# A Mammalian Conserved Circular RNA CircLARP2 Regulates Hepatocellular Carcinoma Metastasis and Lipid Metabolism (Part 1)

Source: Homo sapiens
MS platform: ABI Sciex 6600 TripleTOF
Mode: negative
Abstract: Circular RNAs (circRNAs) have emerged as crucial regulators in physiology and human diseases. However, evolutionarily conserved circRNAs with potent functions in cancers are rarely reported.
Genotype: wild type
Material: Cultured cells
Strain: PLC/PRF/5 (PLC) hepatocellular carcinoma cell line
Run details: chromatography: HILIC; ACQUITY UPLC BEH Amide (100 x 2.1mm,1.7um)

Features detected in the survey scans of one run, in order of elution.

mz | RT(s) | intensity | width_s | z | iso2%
833.0747 | 701 | 6.8e5 | 7 | - | -
1590.2045 | 701 | 3.4e5 | 9 | - | -
1541.1785 | 701 | 3.3e5 | 12 | - | -
858.1695 | 701 | 2.9e5 | 6 | - | -
850.6031 | 701 | 2.1e5 | 19 | - | -
893.6489 | 701 | 2.0e5 | 8 | - | -
946.5890 | 701 | 1.8e5 | 12 | - | -
1630.2237 | 701 | 1.6e5 | 14 | - | -
832.1680 | 702 | 1.0e6 | 9 | 1 | -
774.5477 | 702 | 2.7e5 | 17 | - | -
822.5847 | 703 | 6.7e5 | 15 | - | -
916.5719 | 703 | 2.2e5 | 10 | - | -
1578.2046 | 703 | 1.8e5 | 11 | - | -
960.6746 | 703 | 1.7e5 | 12 | - | -
861.6721 | 703 | 1.6e5 | 12 | - | -
1689.2131 | 704 | 5.8e5 | 11 | 1 | -
962.5709 | 704 | 5.8e5 | 15 | - | -
968.7055 | 704 | 4.7e5 | 7 | 1 | -
1672.2537 | 704 | 4.4e5 | 8 | 1 | 64
849.6009 | 704 | 3.3e5 | 17 | - | -
1714.2264 | 704 | 3.1e5 | 11 | 1 | -
848.5955 | 704 | 2.6e5 | 16 | - | -
859.1015 | 704 | 2.0e5 | 8 | - | -
1542.1769 | 704 | 1.7e5 | 12 | - | -
688.5305 | 705 | 1.2e6 | 10 | 1 | -
779.6065 | 705 | 1.1e6 | 8 | - | -
866.6301 | 705 | 9.4e5 | 21 | 1 | 26
844.5980 | 705 | 6.1e5 | 17 | 1 | -
928.6203 | 705 | 2.6e5 | 19 | - | -
1605.2131 | 705 | 2.0e5 | 13 | - | -
988.5829 | 705 | 2.0e5 | 14 | - | -
598.5436 | 705 | 1.9e5 | 6 | - | -
1631.2211 | 705 | 1.6e5 | 13 | - | -
568.5328 | 706 | 7.5e5 | 6 | 1 | -
1556.1693 | 706 | 7.5e5 | 6 | 1 | 50
882.6248 | 706 | 6.2e5 | 10 | 1 | -
1582.1833 | 706 | 3.6e5 | 6 | 1 | 66
1669.2884 | 706 | 3.5e5 | 8 | 1 | 71
824.5828 | 706 | 3.0e5 | 14 | - | -
942.6919 | 706 | 2.8e5 | 6 | - | -
1205.7928 | 706 | 1.6e5 | 6 | - | -
1030.5557 | 706 | 1.1e5 | 11 | - | -
1579.2203 | 707 | 3.8e5 | 7 | 1 | 30
1711.2610 | 707 | 1.6e5 | 8 | 1 | -
845.6368 | 707 | 1.4e5 | 6 | - | -
1640.3082 | 707 | 1.4e5 | 5 | 1 | -
856.1246 | 707 | 1.3e5 | 4 | - | -
923.6518 | 708 | 1.2e6 | 12 | 1 | 19
989.7038 | 708 | 3.6e5 | 7 | - | -
985.6209 | 708 | 1.7e5 | 12 | 1 | -
1553.1993 | 708 | 1.7e5 | 6 | 1 | -
770.6275 | 709 | 6.4e5 | 8 | 1 | -
968.5869 | 709 | 3.9e5 | 22 | 1 | -
898.5157 | 709 | 2.1e5 | 6 | - | -
943.6308 | 709 | 1.8e5 | 8 | 1 | -
1038.6819 | 709 | 1.8e5 | 7 | 1 | -
897.6363 | 710 | 7.9e5 | 8 | 1 | 17
904.5333 | 710 | 2.6e5 | 5 | 1 | -
965.6237 | 710 | 2.0e5 | 5 | - | -
1528.1714 | 710 | 1.9e5 | 7 | - | -
1502.1573 | 710 | 1.9e5 | 7 | 1 | -
918.6204 | 710 | 1.8e5 | 7 | - | -
730.5776 | 710 | 1.8e5 | 16 | - | -
806.5362 | 710 | 1.2e5 | 4 | - | -
694.6018 | 711 | 2.1e5 | 7 | 1 | -
868.6076 | 711 | 1.9e5 | 12 | 1 | -
991.6401 | 711 | 1.6e5 | 10 | 1 | -
864.5751 | 711 | 1.5e5 | 14 | - | -
764.5605 | 712 | 1.2e6 | 8 | 1 | -
790.5764 | 712 | 7.4e5 | 6 | 1 | 20
744.5942 | 712 | 4.4e5 | 9 | 1 | -
1118.7611 | 712 | 3.6e5 | 7 | 1 | -
1232.7541 | 712 | 3.1e5 | 6 | 1 | 22
888.5772 | 712 | 1.9e5 | 7 | 1 | 43
594.5484 | 712 | 1.5e5 | 6 | - | -
763.5710 | 712 | 1.3e5 | 16 | - | -
910.6205 | 712 | 1.2e5 | 8 | - | -
1196.7939 | 713 | 1.0e6 | 7 | 1 | 32
782.5347 | 713 | 7.0e5 | 12 | 1 | 13
870.5660 | 713 | 4.3e5 | 7 | 1 | -
872.6055 | 713 | 3.6e5 | 9 | 1 | -
854.6331 | 713 | 2.6e5 | 10 | - | -
242.9442 | 713 | 2.6e5 | 11 | - | -
916.6476 | 713 | 2.2e5 | 7 | 1 | -
1150.7894 | 713 | 1.7e5 | 6 | - | -
1264.7788 | 713 | 1.3e5 | 5 | 1 | -
1529.1799 | 713 | 1.1e5 | 8 | - | -
844.5055 | 713 | 1.1e5 | 8 | - | -
989.5875 | 713 | 1.0e5 | 8 | - | -
233.1552 | 713 | 9.5e4 | 54 | - | -
795.5386 | 715 | 3.0e5 | 11 | 1 | -
994.6023 | 715 | 2.4e5 | 10 | 1 | -
725.5251 | 715 | 1.6e5 | 6 | - | -
880.6478 | 715 | 1.5e5 | 8 | - | -
912.5389 | 715 | 1.5e5 | 5 | 1 | -
1497.9121 | 715 | 1.3e5 | 8 | 1 | -
850.5229 | 715 | 1.3e5 | 7 | - | -
248.9613 | 715 | 1.2e5 | 7 | - | -
1591.1920 | 715 | 1.2e5 | 11 | - | -
760.5159 | 715 | 1.2e5 | 15 | - | -
